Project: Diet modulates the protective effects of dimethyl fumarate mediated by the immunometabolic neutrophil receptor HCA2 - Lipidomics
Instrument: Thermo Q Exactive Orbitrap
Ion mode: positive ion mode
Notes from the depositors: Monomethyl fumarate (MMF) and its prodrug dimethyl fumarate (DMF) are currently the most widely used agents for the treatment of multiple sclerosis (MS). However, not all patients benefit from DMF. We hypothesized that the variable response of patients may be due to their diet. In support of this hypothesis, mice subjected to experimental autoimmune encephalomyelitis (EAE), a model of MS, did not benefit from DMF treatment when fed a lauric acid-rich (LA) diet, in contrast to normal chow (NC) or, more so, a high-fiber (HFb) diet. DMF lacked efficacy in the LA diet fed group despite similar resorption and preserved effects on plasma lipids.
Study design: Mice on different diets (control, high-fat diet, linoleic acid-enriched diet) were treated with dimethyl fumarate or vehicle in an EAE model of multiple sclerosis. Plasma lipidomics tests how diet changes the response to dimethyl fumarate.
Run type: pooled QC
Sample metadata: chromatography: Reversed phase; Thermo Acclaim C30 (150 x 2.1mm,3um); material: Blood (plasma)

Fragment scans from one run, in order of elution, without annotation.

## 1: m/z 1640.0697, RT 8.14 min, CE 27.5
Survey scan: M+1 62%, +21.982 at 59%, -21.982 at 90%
strong (>30%): 146.982 184.073 621.490 622.490 745.478 1511.956
medium (5-30%): 155.297 156.644 198.182 199.824 200.738 229.549 237.655 318.661 703.672 752.823

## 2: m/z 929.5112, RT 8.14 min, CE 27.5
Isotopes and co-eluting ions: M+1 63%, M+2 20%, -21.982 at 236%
strong (>30%): 286.991
medium (5-30%): 89.061 91.953 284.255 309.279 378.020 929.507

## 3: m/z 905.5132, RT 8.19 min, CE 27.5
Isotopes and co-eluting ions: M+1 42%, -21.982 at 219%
strong (>30%): 286.991
medium (5-30%): 91.953 305.004 451.843 576.499 578.068 722.523 905.521
weak (<5%): 133.086 146.982 172.105 196.042 197.092 318.004 399.836

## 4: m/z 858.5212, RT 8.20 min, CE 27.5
strong (>30%): 184.074
medium (5-30%): 86.096 185.078 283.018
weak (<5%): 186.078

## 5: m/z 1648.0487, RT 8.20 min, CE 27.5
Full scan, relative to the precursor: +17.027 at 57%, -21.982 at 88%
strong (>30%): 146.982 184.075 297.055 370.035 621.490 759.192 804.570 1225.142
medium (5-30%): 190.779 199.747 271.955

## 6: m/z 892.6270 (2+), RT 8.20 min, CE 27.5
strong (>30%): 309.279
medium (5-30%): 127.003 133.086 191.430 229.183 280.577 286.809 538.378 613.687 999.420 1044.292 1268.820

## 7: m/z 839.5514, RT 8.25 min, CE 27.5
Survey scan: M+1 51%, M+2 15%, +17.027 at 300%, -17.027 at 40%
strong (>30%): 86.096 91.952 146.982
medium (5-30%): 108.135 231.947 276.849 344.243 614.731 628.661

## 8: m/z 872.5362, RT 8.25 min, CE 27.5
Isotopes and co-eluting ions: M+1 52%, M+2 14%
strong (>30%): 86.097 146.982 621.488 745.477
medium (5-30%): 69.054 91.954 599.503 621.388 804.555
weak (<5%): 91.948 306.674 348.980 509.984

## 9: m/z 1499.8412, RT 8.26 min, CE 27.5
strong (>30%): 184.074 1192.756
medium (5-30%): 989.685 1072.915 1112.328 1191.729 1350.919
weak (<5%): 160.121 347.212 595.457 699.136 787.908 1120.781 1144.069

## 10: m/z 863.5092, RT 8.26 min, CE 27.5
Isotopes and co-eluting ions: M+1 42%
strong (>30%): 86.097 91.949 91.955 146.982 595.474
medium (5-30%): 93.092 96.897 125.875 201.094 340.796 405.006 491.117 573.485 671.409 719.454 778.536

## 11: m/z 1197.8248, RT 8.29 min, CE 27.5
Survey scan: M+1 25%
strong (>30%): 91.952 219.175 220.179 563.229 564.231 565.236 620.295 621.298 622.299 676.357 677.364 678.362 732.417 733.430 734.425 789.488
medium (5-30%): 146.982 566.239

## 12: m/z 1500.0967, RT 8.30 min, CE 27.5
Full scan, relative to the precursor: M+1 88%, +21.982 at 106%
strong (>30%): 184.074 1192.757
weak (<5%): 200.408 779.250 869.405 1191.740

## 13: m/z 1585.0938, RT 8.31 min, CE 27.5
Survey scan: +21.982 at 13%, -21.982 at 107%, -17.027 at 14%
strong (>30%): 146.982 595.472 596.471 645.486 646.492
medium (5-30%): 573.491 574.490 623.512 719.470 720.469 769.487 770.484 778.540 779.540 828.558 829.552 889.222 1266.324

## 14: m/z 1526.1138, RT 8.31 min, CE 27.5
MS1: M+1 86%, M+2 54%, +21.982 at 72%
strong (>30%): 184.074
medium (5-30%): 108.905 300.355 332.065 405.130 733.856
weak (<5%): 111.018

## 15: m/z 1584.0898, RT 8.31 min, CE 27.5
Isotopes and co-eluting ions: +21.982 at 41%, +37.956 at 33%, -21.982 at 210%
strong (>30%): 146.982 595.471 645.486 719.461
medium (5-30%): 198.090 283.290 323.900 523.031 573.493 623.505 719.668 769.478 778.537 828.555 1206.018 1313.486
weak (<5%): 197.027

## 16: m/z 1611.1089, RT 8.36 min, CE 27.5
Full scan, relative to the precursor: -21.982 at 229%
strong (>30%): 184.074
medium (5-30%): 146.982 621.487 622.494 645.487 646.491 769.478 770.479 828.550

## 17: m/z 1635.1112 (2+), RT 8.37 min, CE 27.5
strong (>30%): 645.487 646.490 769.480 770.483 828.554 829.557
medium (5-30%): 623.504 624.507

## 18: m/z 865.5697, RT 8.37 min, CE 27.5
strong (>30%): 91.951 184.074
medium (5-30%): 91.956 101.961 110.928

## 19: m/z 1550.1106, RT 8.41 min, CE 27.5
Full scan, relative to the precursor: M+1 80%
strong (>30%): 184.074

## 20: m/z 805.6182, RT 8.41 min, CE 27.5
strong (>30%): 184.074
weak (<5%): 86.097

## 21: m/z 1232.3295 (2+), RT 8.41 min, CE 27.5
strong (>30%): 645.487 646.491 769.481 770.483 828.555
medium (5-30%): 513.242 623.507 647.495 829.554 830.565
weak (<5%): 771.489

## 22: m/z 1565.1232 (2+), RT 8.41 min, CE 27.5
strong (>30%): 324.207 478.134 514.474 542.495 645.493 646.496 666.485 725.559 758.559 769.482 807.573 808.584 828.552 964.277 1740.899 2986.709
medium (5-30%): 244.505

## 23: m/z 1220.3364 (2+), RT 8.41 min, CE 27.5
strong (>30%): 184.074 645.490
medium (5-30%): 223.886 275.357 286.125 405.957 429.325 558.669 646.490 769.483 828.555 829.557

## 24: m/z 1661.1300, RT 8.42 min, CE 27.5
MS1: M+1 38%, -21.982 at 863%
strong (>30%): 146.982 645.488 646.491 671.504 672.511 769.476
medium (5-30%): 184.073 212.747 244.146 246.394 256.353 271.665 321.906 366.356 597.987 770.492 829.563 1384.420

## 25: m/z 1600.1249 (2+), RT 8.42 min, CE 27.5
strong (>30%): 542.492 645.491 646.494 666.485 725.558 769.483 770.485 828.555 829.555 1669.484 2645.545 3032.771 3183.034
medium (5-30%): 463.948 609.498 689.706 794.571 1155.680

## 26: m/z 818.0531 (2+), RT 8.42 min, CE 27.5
strong (>30%): 184.074
medium (5-30%): 185.077 191.666 738.272 772.790 1413.540
weak (<5%): 221.571 237.312 265.474 309.282 398.928 439.006

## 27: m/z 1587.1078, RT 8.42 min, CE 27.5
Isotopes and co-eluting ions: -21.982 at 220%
strong (>30%): 184.074
medium (5-30%): 146.982 645.495 646.494 647.501

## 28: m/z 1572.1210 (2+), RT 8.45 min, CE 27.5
strong (>30%): 542.494 645.487 646.492 666.485 725.559 769.480 806.573 828.553
medium (5-30%): 543.498 550.333 623.503 645.590 667.488 770.483 807.577 829.564 1545.184 1928.112

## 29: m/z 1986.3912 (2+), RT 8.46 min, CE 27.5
strong (>30%): 645.487 666.486 769.480 828.553
medium (5-30%): 542.492 623.505 646.491 667.488 725.558 726.563 770.484 829.556
weak (<5%): 543.496

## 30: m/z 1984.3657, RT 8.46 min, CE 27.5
strong (>30%): 184.074
medium (5-30%): 144.537 146.983 150.197 198.090 217.013 274.098 282.432 315.703 478.332 623.510 645.494 718.284 794.131

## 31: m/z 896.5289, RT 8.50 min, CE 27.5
strong (>30%): 91.950 146.982 645.487 769.482
medium (5-30%): 86.097 270.963 504.891 623.507 657.076 828.553 893.402
weak (<5%): 67.902 133.847 376.344 471.576

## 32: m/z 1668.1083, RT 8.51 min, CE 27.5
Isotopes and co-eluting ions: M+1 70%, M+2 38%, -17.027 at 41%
strong (>30%): 184.074
medium (5-30%): 185.077 645.490 828.554
weak (<5%): 125.000 208.745 432.479 966.432 1472.718

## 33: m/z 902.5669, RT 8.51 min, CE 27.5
strong (>30%): 91.952 309.280
medium (5-30%): 89.060 133.907 300.971 395.281 670.043

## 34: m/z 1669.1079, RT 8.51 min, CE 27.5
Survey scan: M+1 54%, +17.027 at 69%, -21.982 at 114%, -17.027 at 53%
strong (>30%): 184.074 645.488
medium (5-30%): 146.982 185.078 263.051 368.417 377.336 420.569 597.638 646.490 661.943 749.243 763.698 769.486
weak (<5%): 160.251

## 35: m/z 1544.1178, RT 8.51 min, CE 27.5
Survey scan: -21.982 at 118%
strong (>30%): 184.074
medium (5-30%): 125.000 542.492 645.492 666.490 671.505 725.552 769.481
weak (<5%): 1142.562

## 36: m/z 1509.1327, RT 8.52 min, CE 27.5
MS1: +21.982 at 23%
strong (>30%): 184.074

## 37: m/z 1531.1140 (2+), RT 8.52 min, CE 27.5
strong (>30%): 542.492 645.487 666.485 725.559 769.479 828.554
weak (<5%): 623.508

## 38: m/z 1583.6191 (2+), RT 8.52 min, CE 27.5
strong (>30%): 542.493 645.487 646.491 666.485 769.480 828.553
medium (5-30%): 543.494 623.508 647.498 667.490 725.559 726.567 770.482 829.559 830.568 2891.823
weak (<5%): 624.510 2255.739

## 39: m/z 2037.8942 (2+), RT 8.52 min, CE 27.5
strong (>30%): 645.487 769.481 828.553
medium (5-30%): 623.501 646.489 667.488 770.487 829.559
weak (<5%): 647.499 725.566 769.616

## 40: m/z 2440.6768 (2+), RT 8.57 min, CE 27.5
strong (>30%): 542.494 645.488 769.486 828.557 1769.370 1842.177 2343.265 3924.791
medium (5-30%): 366.027 373.207 416.451 795.489

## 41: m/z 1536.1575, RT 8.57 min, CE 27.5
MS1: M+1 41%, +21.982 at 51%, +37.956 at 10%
strong (>30%): 184.074
medium (5-30%): 185.077
weak (<5%): 146.982

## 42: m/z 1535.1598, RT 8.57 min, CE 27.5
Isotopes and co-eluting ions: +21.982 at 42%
strong (>30%): 184.074
medium (5-30%): 146.982 645.486
weak (<5%): 646.492

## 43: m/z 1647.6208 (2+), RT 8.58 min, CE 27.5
strong (>30%): 645.490 671.500 769.484 828.555
medium (5-30%): 285.057 287.415 321.973 417.271 578.582 646.496 701.558 760.633 795.498 829.552 854.565 3085.295

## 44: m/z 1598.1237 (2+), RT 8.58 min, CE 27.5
strong (>30%): 645.486 646.489 671.500 769.484 828.547 829.559
medium (5-30%): 542.491 577.570 666.491 672.512 701.560 728.520 770.483 792.592 795.498 796.509 854.569 855.575

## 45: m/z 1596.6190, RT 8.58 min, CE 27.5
strong (>30%): 146.982 184.074 542.494 645.490 646.491 666.490 671.507 672.515 725.556 769.482 795.500 828.560
medium (5-30%): 543.499 577.566 667.493 726.571 1011.813 1566.396

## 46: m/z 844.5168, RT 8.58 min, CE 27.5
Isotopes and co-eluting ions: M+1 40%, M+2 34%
strong (>30%): 86.097 91.948 91.954 162.956 184.074
medium (5-30%): 76.997 100.026 112.150 378.738 405.044 414.348 419.678 481.331 507.668 507.745 507.847

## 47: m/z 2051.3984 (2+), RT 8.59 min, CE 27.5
strong (>30%): 645.485 646.494 671.507 769.481 770.489 828.558
medium (5-30%): 474.376 542.492 603.473 672.505 701.564 760.625 795.498 829.565 854.566 1238.607 2380.026 3279.775

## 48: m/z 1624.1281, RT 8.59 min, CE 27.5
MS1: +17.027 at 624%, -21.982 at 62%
strong (>30%): 184.074 645.486
medium (5-30%): 146.982 198.089 215.604 293.518 367.280 507.666 507.740 542.488 556.458 646.497 671.503 672.515 746.640 769.476 947.036 1236.031

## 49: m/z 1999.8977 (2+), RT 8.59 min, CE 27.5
strong (>30%): 542.496 645.485 646.494 666.487 671.506 701.562 725.561 769.480 795.499 828.556 829.550
medium (5-30%): 577.564 672.507 760.630 854.567 1106.766 3216.341 3638.223

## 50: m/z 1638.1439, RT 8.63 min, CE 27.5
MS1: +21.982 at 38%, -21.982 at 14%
strong (>30%): 184.074
weak (<5%): 185.077

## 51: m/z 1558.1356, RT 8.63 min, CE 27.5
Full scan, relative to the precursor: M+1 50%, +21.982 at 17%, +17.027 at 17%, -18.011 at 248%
strong (>30%): 146.982 184.073 542.491 543.497 577.568 666.490 667.490 671.504 672.507 701.557 725.563
medium (5-30%): 513.478 626.798 764.926 795.508 868.398 1278.922 1393.467

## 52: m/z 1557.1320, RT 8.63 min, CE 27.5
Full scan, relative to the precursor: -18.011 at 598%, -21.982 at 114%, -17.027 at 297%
strong (>30%): 146.982 184.074 542.493 577.565 666.488 671.499
medium (5-30%): 152.641 199.004 277.158 363.468 389.227 569.630 651.023 701.558 725.567 769.482 795.482 1478.951

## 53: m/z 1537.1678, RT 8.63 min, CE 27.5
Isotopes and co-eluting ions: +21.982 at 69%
strong (>30%): 184.074
medium (5-30%): 146.982 185.078
weak (<5%): 125.001 577.567

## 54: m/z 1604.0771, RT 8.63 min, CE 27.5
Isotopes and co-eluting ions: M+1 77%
strong (>30%): 184.074
medium (5-30%): 146.982 280.883 391.680 432.518 481.664 577.568 671.504 742.361 815.246 948.480 1388.683 1415.573
weak (<5%): 166.206

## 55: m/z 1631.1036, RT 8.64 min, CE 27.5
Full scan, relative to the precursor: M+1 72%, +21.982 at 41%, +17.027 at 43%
strong (>30%): 184.074
medium (5-30%): 146.981 645.486 646.498 671.499
weak (<5%): 185.077 288.661 324.902 333.018 426.935

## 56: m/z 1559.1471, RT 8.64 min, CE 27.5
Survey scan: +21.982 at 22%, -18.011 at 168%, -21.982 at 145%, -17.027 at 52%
strong (>30%): 146.982 184.074 542.495 543.498 577.564 578.570 666.485 667.486 671.503 701.555 1077.289
medium (5-30%): 262.747 263.488 304.936 368.327 422.357 672.514 704.110

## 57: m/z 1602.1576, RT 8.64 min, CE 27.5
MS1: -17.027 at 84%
strong (>30%): 184.074 645.491
medium (5-30%): 131.956 146.982 170.031 219.716 243.896 291.196 339.326 380.858 439.402 543.360 577.569 600.702 646.499 671.500 701.557 1524.899

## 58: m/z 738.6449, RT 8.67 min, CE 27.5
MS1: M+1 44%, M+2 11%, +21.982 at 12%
strong (>30%): 184.074

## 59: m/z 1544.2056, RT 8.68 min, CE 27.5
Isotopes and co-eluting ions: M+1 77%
strong (>30%): 184.074
medium (5-30%): 146.981
weak (<5%): 571.473

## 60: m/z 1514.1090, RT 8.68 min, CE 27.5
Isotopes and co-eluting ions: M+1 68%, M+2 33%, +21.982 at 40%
strong (>30%): 184.074

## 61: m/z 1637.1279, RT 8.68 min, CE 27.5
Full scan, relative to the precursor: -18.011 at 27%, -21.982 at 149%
strong (>30%): 146.982 184.074 285.276 514.097 533.561 571.472 621.492 645.490 646.493 671.506 795.499
medium (5-30%): 120.227 129.324 130.719 150.002 155.325 177.139

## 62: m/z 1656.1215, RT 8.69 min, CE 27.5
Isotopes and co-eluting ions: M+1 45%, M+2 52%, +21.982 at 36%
strong (>30%): 184.074
medium (5-30%): 207.761 571.475 1043.742 1480.411

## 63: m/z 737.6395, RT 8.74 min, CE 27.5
strong (>30%): 184.074

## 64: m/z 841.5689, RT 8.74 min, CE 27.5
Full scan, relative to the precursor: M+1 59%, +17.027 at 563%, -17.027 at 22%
strong (>30%): 91.951
medium (5-30%): 184.074 218.964 250.744 309.280 631.711 725.612

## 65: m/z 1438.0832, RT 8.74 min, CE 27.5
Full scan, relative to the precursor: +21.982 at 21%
strong (>30%): 184.074
weak (<5%): 112.362 162.493

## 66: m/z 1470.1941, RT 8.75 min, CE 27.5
strong (>30%): 184.074
medium (5-30%): 125.000 185.077
weak (<5%): 117.047 176.093 413.507 548.119 756.470

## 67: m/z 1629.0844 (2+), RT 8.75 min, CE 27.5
strong (>30%): 621.492 622.494 745.480 746.490 804.559 1492.480 2657.130
medium (5-30%): 324.082 546.162

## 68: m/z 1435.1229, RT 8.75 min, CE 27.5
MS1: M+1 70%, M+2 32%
strong (>30%): 184.074
medium (5-30%): 497.475 580.927 595.221 836.178 1224.114

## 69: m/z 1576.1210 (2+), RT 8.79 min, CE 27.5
strong (>30%): 621.487 622.492 745.481 782.570 804.554 805.555
medium (5-30%): 313.274 478.330 526.332 599.505 623.498 746.484 783.575
weak (<5%): 796.590 806.560 1184.848

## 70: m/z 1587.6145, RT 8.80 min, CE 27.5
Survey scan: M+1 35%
strong (>30%): 621.487 622.491 745.480
medium (5-30%): 146.982 184.074 198.090 313.274 599.505 600.508 623.496 746.483 804.553 805.558

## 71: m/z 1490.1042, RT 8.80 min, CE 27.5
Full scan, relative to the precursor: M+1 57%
strong (>30%): 184.074
weak (<5%): 185.077

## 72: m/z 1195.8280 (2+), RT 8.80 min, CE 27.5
strong (>30%): 621.487 745.480 804.555
medium (5-30%): 313.276 599.506 622.491 746.484 805.559
weak (<5%): 621.587

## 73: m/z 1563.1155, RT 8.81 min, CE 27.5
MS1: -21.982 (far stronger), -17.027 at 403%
strong (>30%): 184.074

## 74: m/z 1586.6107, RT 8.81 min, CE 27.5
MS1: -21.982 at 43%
strong (>30%): 621.487 745.480
medium (5-30%): 146.982 599.506 622.491 804.554
weak (<5%): 313.274 746.484 805.554
